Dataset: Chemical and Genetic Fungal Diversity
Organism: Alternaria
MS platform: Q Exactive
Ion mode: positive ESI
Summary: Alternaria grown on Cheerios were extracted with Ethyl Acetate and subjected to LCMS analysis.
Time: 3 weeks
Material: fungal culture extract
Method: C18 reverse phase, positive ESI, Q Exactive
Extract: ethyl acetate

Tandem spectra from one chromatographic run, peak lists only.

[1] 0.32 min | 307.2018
W (≤ 5 %):
69.070,95.085,98.060,128.107,136.039,136.062,158.996,170.154,177.007,192.088,259.993,289.108,307.199
M (5–30 %):
84.081,165.066,185.173,276.995
S (> 30 %):
184.169

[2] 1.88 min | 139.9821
W (≤ 5 %):
67.054,74.096,79.054,83.049,93.070,95.049,95.085,98.955,111.044,112.076,115.970,121.047
M (5–30 %):
80.945,97.065,117.966,121.028
S (> 30 %):
116.966,139.982

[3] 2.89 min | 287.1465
W (≤ 5 %):
55.030,69.033,114.063,139.050,164.077,165.054,177.088,182.087,256.109
M (5–30 %):
113.060,151.072,165.088,181.083,195.099,225.109
S (> 30 %):
163.072

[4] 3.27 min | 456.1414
W (≤ 5 %):
220.052,246.068,265.083,311.091,318.132,336.099,355.113,369.128,397.126,414.128
M (5–30 %):
264.078,309.108,354.109,368.125,396.120,456.141
S (> 30 %):
308.104

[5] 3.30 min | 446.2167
W (≤ 5 %):
246.149,260.164,290.173,356.221,385.220,390.154
M (5–30 %):
244.133,272.164,274.143,274.176,289.167,307.173,314.102,402.227
S (> 30 %):
273.172,306.169,384.216,446.217

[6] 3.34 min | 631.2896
W (≤ 5 %):
249.107,261.107,263.123,294.136,356.173
M (5–30 %):
195.063,213.073,217.081,300.113,325.159
S (> 30 %):
293.133,299.109,355.169

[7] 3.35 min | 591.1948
W (≤ 5 %):
124.039,187.027,203.023,248.052
M (5–30 %):
130.050,161.012,179.022,197.034,205.038,229.038,265.059,270.064,356.101,400.174,591.188
S (> 30 %):
247.048,315.074,333.085

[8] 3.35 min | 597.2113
W (≤ 5 %):
150.022,184.992,195.063,213.073,217.045,236.058,253.018,271.030,339.055,425.090,511.131
M (5–30 %):
299.109,322.095,536.190,580.217
S (> 30 %):
149.018,235.055,321.091

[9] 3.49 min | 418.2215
W (≤ 5 %):
300.159,305.161,306.168,309.103,312.196,330.169,331.176,356.185,357.191,359.073
M (5–30 %):
261.167,290.089,355.095,374.195,375.201
S (> 30 %):
260.164,308.100,418.223

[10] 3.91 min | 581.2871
W (≤ 5 %):
281.133,294.136
M (5–30 %):
205.081,217.081,237.107,261.107,325.159,338.161,367.169,369.184,487.224,520.253,552.279
S (> 30 %):
249.107,293.133,337.159,519.250,551.277

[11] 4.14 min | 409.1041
W (≤ 5 %):
55.054,83.049,259.015,267.065,277.026,293.057,295.072,319.072,321.087,337.083,367.093
M (5–30 %):
261.031,265.026,287.010,305.021,310.055,409.104
S (> 30 %):
309.052

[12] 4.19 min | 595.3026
W (≤ 5 %):
250.110,370.188
M (5–30 %):
338.161,595.302
S (> 30 %):
249.107,337.159,369.185

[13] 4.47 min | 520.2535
W (≤ 5 %):
234.148,346.164,360.180,376.211,416.205,430.222,448.151,450.094,458.215
M (5–30 %):
232.133,420.201,461.123,477.152,477.231,502.243
S (> 30 %):
476.149,476.228,520.256

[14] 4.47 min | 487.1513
M (5–30 %):
143.001,179.022,203.022,205.038,248.052,265.059,270.065,289.059,297.064,333.085,338.090,356.101
S (> 30 %):
161.012,229.038,247.048,315.075,401.111,487.154

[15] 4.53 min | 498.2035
W (≤ 5 %):
283.169,301.179,308.082,348.158,353.080,354.088,418.201,455.180
M (5–30 %):
384.130,454.177
S (> 30 %):
382.119,383.126,498.203

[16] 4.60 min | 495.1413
W (≤ 5 %):
55.054,69.033,83.049,95.085,294.087,299.164,373.084,391.094,436.122,477.284
M (5–30 %):
291.041,293.082,317.174,336.071,393.109,419.242
S (> 30 %):
335.067,435.119

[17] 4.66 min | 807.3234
M (5–30 %):
213.073,282.103,299.109,385.146,446.170,453.172,471.183,557.219,617.239,703.276
S (> 30 %):
195.062,273.094,281.099,359.130,367.135,445.167,531.204,807.323

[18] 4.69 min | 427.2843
M (5–30 %):
55.055,83.085,109.101,123.117,171.117,249.164,253.158,267.174,271.169,285.186,286.179,309.184,327.195,340.154,391.262,409.273
S (> 30 %):
69.070,111.117

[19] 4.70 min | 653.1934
W (≤ 5 %):
194.036,232.052,297.054,310.062,338.094,366.125,437.160,573.190,610.169
M (5–30 %):
367.132,509.078,539.121,609.167
S (> 30 %):
537.110,538.117,653.193

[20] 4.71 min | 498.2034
W (≤ 5 %):
308.083,353.080,354.088,418.200,455.180
M (5–30 %):
384.131,454.177
S (> 30 %):
382.119,383.126,498.203

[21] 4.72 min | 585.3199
W (≤ 5 %):
110.060,163.072,169.061,196.102,208.102,239.125,241.141,269.135,289.161,377.214
M (5–30 %):
253.140,271.151,301.161
S (> 30 %):
165.088,177.088,195.099,207.099,283.151

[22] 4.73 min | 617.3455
W (≤ 5 %):
208.102,241.140,284.154
M (5–30 %):
85.065,163.072,239.125,253.140,269.135,271.151,289.161,301.161,315.177,377.214
S (> 30 %):
165.088,177.088,195.099,207.099,283.151

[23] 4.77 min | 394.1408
W (≤ 5 %):
194.037,262.099,309.112,316.154,334.120,335.126,353.134
M (5–30 %):
307.128,352.130,394.141
S (> 30 %):
306.125

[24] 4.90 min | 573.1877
M (5–30 %):
143.001,161.012,179.022,205.038,229.038,265.059,270.065,289.059,297.063,338.090,356.101,383.101,401.112,487.148
S (> 30 %):
247.049,315.074,333.085,573.191

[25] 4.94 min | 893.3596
M (5–30 %):
213.073,299.109,385.146,453.172,471.183,557.219,617.239,643.255,703.276,789.313
S (> 30 %):
195.062,273.094,281.099,359.130,367.135,445.167,531.204,893.359

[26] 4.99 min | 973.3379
W (≤ 5 %):
312.039,340.070,368.103,368.185,398.191,499.168
M (5–30 %):
398.109,440.206,454.137,470.169,498.164
S (> 30 %):
397.104

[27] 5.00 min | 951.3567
W (≤ 5 %):
362.151,373.143,376.130,388.167,397.104,398.108,406.104,418.136,500.163,501.166
M (5–30 %):
399.102,400.105,404.161,417.133,433.160,477.185
S (> 30 %):
432.156,476.182

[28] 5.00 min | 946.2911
W (≤ 5 %):
312.039,340.070,368.103,399.110,440.206,469.277,471.329,499.168
M (5–30 %):
398.109,454.137,470.169,498.164
S (> 30 %):
397.104

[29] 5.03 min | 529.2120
W (≤ 5 %):
55.018,83.049,99.068,111.080,227.106,372.098,415.179,429.156,439.179,441.193,458.192,471.163
M (5–30 %):
457.189,459.132,470.160,486.187
S (> 30 %):
485.183,529.210

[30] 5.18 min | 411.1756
W (≤ 5 %):
71.068,105.070,116.070,120.081,146.060,166.086,254.087,264.122,269.190,285.148,307.130,324.132,370.057
M (5–30 %):
253.083,368.156
S (> 30 %):
70.065,367.151,411.179

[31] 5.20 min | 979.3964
M (5–30 %):
213.073,273.094,299.109,385.146,445.167,453.172,471.182,531.204,557.219,617.239,643.255,703.276,789.312
S (> 30 %):
195.062,281.099,359.130,367.135,979.396

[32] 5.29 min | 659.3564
W (≤ 5 %):
178.092,208.102,237.109,247.048,284.153,315.074,329.192,377.214,401.111,597.320
M (5–30 %):
163.072,239.125,253.140,269.135,301.161
S (> 30 %):
177.088,207.098,283.151

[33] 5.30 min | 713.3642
W (≤ 5 %):
215.128,273.107,283.151,293.133,305.132,370.188,381.184,684.355
M (5–30 %):
177.088,207.099,261.107,338.162,413.211,652.330,683.353
S (> 30 %):
337.159,369.185,651.328

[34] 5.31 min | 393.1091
M (5–30 %):
57.071,83.050,111.082,149.023,150.026,211.052,239.047,261.067,267.041,279.078,305.094,309.051,316.072,324.107,351.099
S (> 30 %):
321.088,323.104,393.108

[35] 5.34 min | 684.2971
M (5–30 %):
215.127,260.101,337.159,441.155,463.211,473.195,477.193,501.190,509.217,519.201,537.211,551.227,561.210,580.224,639.241
S (> 30 %):
259.096,491.205,579.221

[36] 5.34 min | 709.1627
W (≤ 5 %):
69.035,609.112,621.153,636.150,638.144,640.088,649.121,651.118
M (5–30 %):
595.135,606.125,621.076,637.144,639.086,650.115,664.144,666.142
S (> 30 %):
665.139,709.164

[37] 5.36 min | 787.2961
M (5–30 %):
132.044,183.076,184.072,231.080,271.078,295.115,357.115,368.139,381.151,443.151,529.188,539.209,625.245
S (> 30 %):
195.063,281.099,367.135,453.172,787.296

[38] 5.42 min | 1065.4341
M (5–30 %):
273.094,299.109,359.130,385.146,445.167,453.172,471.182,531.204,539.209,557.219,617.239,643.255,703.275,789.312
S (> 30 %):
195.062,281.099,367.135,1065.434

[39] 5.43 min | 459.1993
W (≤ 5 %):
111.079,343.115,352.191,389.170,415.172,418.159
M (5–30 %):
326.112,361.106,367.151,388.166,397.162,412.180,416.161,417.166,441.189,441.264
S (> 30 %):
411.177,459.199

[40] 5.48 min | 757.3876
W (≤ 5 %):
383.200,397.182
M (5–30 %):
132.044,177.088,183.076,207.099,284.102,288.289,338.161,381.185,413.212,582.248,610.242,638.237,698.257
S (> 30 %):
337.159,670.263,757.390

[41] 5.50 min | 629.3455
W (≤ 5 %):
178.092,208.102,269.135,315.177,393.132,455.133,461.195,479.204,489.190,525.211,567.221
M (5–30 %):
253.140,284.154,301.161,507.200
S (> 30 %):
177.088,207.099,283.151

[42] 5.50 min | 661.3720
W (≤ 5 %):
163.072,178.092,239.125,302.164,513.190,574.212,601.204
M (5–30 %):
208.102,253.140,269.135,284.153,301.161,315.177,573.208
S (> 30 %):
177.088,207.099,283.151

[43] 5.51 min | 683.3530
W (≤ 5 %):
370.187
M (5–30 %):
338.161,369.185,683.353
S (> 30 %):
337.159

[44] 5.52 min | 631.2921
M (5–30 %):
284.107,285.156,301.161,302.164,489.190,490.193,507.200,508.204,525.211,526.215,567.218,568.226
S (> 30 %):
177.088,178.092,207.099,208.102,283.151,284.153

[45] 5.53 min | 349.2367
M (5–30 %):
69.070,85.065,95.049,95.085,99.080,109.101,111.080,121.101,141.055,203.107,209.190,313.216,321.068
S (> 30 %):
81.070,123.044,221.117,331.226,349.239

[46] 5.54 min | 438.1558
W (≤ 5 %):
83.049,253.122,320.094,321.069,336.088,377.132,421.148
M (5–30 %):
319.090,335.085,345.069,364.084,390.104,391.149,392.151,438.156
S (> 30 %):
363.080,419.143,420.146

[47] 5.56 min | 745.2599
M (5–30 %):
143.001,161.012,179.022,265.059,270.064,297.064,338.090,356.101,383.101,469.139,488.151
S (> 30 %):
229.038,247.048,315.074,333.085,401.111,487.148,745.267

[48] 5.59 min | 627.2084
W (≤ 5 %):
318.124,329.117,342.125,344.140,361.139,362.078,370.120,373.106,539.120,557.130,569.164
M (5–30 %):
360.135,388.130,555.188,568.159,584.186
S (> 30 %):
583.183,627.208

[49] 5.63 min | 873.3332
W (≤ 5 %):
454.175
M (5–30 %):
271.078,282.103,295.115,357.115,368.139,381.151,443.151,529.189,539.209,615.224,625.245,711.281
S (> 30 %):
195.063,281.099,367.135,453.172,873.333

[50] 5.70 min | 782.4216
W (≤ 5 %):
56.050,67.054,69.034,69.070,74.060,81.070,83.086,95.085,109.101,184.073,262.254,281.267,299.277
M (5–30 %):
280.263,298.274,317.287
S (> 30 %):
60.045,316.284

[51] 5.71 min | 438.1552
W (≤ 5 %):
55.018,307.091,320.094,421.149
M (5–30 %):
111.080,305.093,319.090,335.085,345.069,364.084,390.104,391.149,392.151,420.289,438.153
S (> 30 %):
363.080,419.143,420.146

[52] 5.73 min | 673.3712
W (≤ 5 %):
178.092,208.102,253.140,269.135,284.154,329.192,359.203,377.213
M (5–30 %):
301.161
S (> 30 %):
177.088,207.098,283.151

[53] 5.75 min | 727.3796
M (5–30 %):
177.088,195.063,207.099,211.057,297.094,310.148,367.134,369.185,381.185,383.130,413.211,453.172,469.167,539.210,695.354
S (> 30 %):
281.099,337.159,727.380

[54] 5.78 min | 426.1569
M (5–30 %):
250.093,291.095,293.111,307.090,317.147,319.091,320.094,337.101,345.106,347.122,361.137,381.161,390.135,407.143
S (> 30 %):
379.148,380.151,389.132,426.156

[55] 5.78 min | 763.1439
M (5–30 %):
191.043,239.046,245.107,267.089,437.157,438.110,454.138,485.107,532.151,587.200,603.177,605.211,621.187,681.190,700.203
S (> 30 %):
453.135,531.148,699.201

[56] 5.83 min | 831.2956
M (5–30 %):
143.001,161.012,265.059,270.064,297.064,338.090,356.101,383.101,469.138,555.175,831.303
S (> 30 %):
229.038,247.048,315.074,333.085,401.111,487.148,573.185

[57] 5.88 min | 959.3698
W (≤ 5 %):
282.103,295.115,368.138,701.260,797.317
M (5–30 %):
271.078,357.115,443.151,529.188,539.209,615.223,625.244,711.281
S (> 30 %):
195.062,281.099,367.135,453.172,959.370

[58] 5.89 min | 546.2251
W (≤ 5 %):
344.141,360.135,388.130,431.143,432.195,446.171,458.137,458.208,466.221,475.206,477.149,488.178
M (5–30 %):
474.203,476.146,487.175,503.201
S (> 30 %):
502.198,546.225

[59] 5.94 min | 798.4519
W (≤ 5 %):
56.050,74.060,81.070,83.085,95.085,97.101,252.268,264.268,270.279,283.282,301.292
M (5–30 %):
282.279,300.289,319.303
S (> 30 %):
60.045,318.299

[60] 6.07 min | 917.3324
M (5–30 %):
143.001,161.012,265.059,270.065,297.064,338.090,383.101,469.137,487.148,555.175,659.222
S (> 30 %):
229.038,247.049,315.075,333.085,401.111,573.185,917.340

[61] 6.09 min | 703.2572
S (> 30 %):
69.070,85.065,177.088,269.080,307.096,333.112,335.127,347.120,349.106,351.122,363.122,365.140,375.122,377.138,393.133,395.151,405.127,509.216

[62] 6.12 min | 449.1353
W (≤ 5 %):
55.054,209.000,234.979,261.031,264.018,265.025,280.008,289.026,291.041,305.021,389.114,407.125
M (5–30 %):
83.049,279.005,287.010,350.086,449.136
S (> 30 %):
349.083

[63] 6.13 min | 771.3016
W (≤ 5 %):
169.047,454.175,685.266,711.280
M (5–30 %):
255.083,282.102,341.120,368.139,427.156,513.193,539.209,599.230,625.245
S (> 30 %):
195.063,281.099,367.135,453.172,771.301

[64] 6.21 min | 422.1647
W (≤ 5 %):
111.080,263.083,306.046,307.075,333.110,378.139,393.166
M (5–30 %):
322.112,334.108,337.092,359.085,360.089,377.136,422.165
S (> 30 %):
320.101,321.107,335.085,336.089

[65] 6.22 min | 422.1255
W (≤ 5 %):
111.080,289.007,293.079,306.046,307.090,334.090,337.093,360.089,377.135,379.110,393.166
M (5–30 %):
321.107,322.113,333.108,359.085
S (> 30 %):
320.101,335.085,336.089

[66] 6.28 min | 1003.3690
M (5–30 %):
143.001,161.012,270.064,333.085,338.090,356.101,383.101,469.137,555.174,573.185,659.222
S (> 30 %):
229.038,247.048,297.064,315.074,401.111,487.148,1003.375

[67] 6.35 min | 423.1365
W (≤ 5 %):
55.055,71.086,83.049,268.068,325.138,333.104,335.123,336.087,361.100,381.127
M (5–30 %):
263.028,267.065,321.089,324.089,324.134,423.133
S (> 30 %):
322.092,323.086

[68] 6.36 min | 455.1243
W (≤ 5 %):
55.018,57.070,69.070,177.088,314.276,327.074,355.070,367.105,368.076,427.190
M (5–30 %):
111.080,313.273,354.064,412.097,413.135,452.121
S (> 30 %):
411.093,455.119

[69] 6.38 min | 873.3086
M (5–30 %):
143.001,203.022,312.075,443.124,615.195
S (> 30 %):
161.012,229.038,247.049,289.059,297.064,315.075,338.090,357.085,383.101,469.138,529.159,555.173,873.312

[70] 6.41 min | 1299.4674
W (≤ 5 %):
429.092,457.199,471.095,489.114,495.176,541.182,545.214,555.197,574.212,601.203,633.229
M (5–30 %):
485.193,513.188,573.208,662.227
S (> 30 %):
661.223

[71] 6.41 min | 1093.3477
W (≤ 5 %):
412.096,429.092,456.124,471.096,485.193,489.115,513.188,541.183,545.214,574.212,601.203,633.229,663.230
M (5–30 %):
411.093,455.121,573.208,662.227
S (> 30 %):
661.224

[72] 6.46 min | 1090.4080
M (5–30 %):
270.064,316.078,333.085,338.090,383.101,555.175,579.221,639.241
S (> 30 %):
161.012,229.038,247.048,297.064,315.074,401.111,469.138,487.148,573.185,1090.415

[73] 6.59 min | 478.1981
W (≤ 5 %):
83.049,111.080,251.070,304.049,307.132,319.108,335.085,343.109,345.124,389.114,391.130
M (5–30 %):
307.098,334.091,336.134,371.103,434.143
S (> 30 %):
333.088,433.140

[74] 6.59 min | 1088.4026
M (5–30 %):
247.049,259.096,315.074,401.109,473.195,487.148,491.205,501.190,551.226,580.223,640.245
S (> 30 %):
333.087,433.140,519.200,537.211,561.211,579.221,639.242
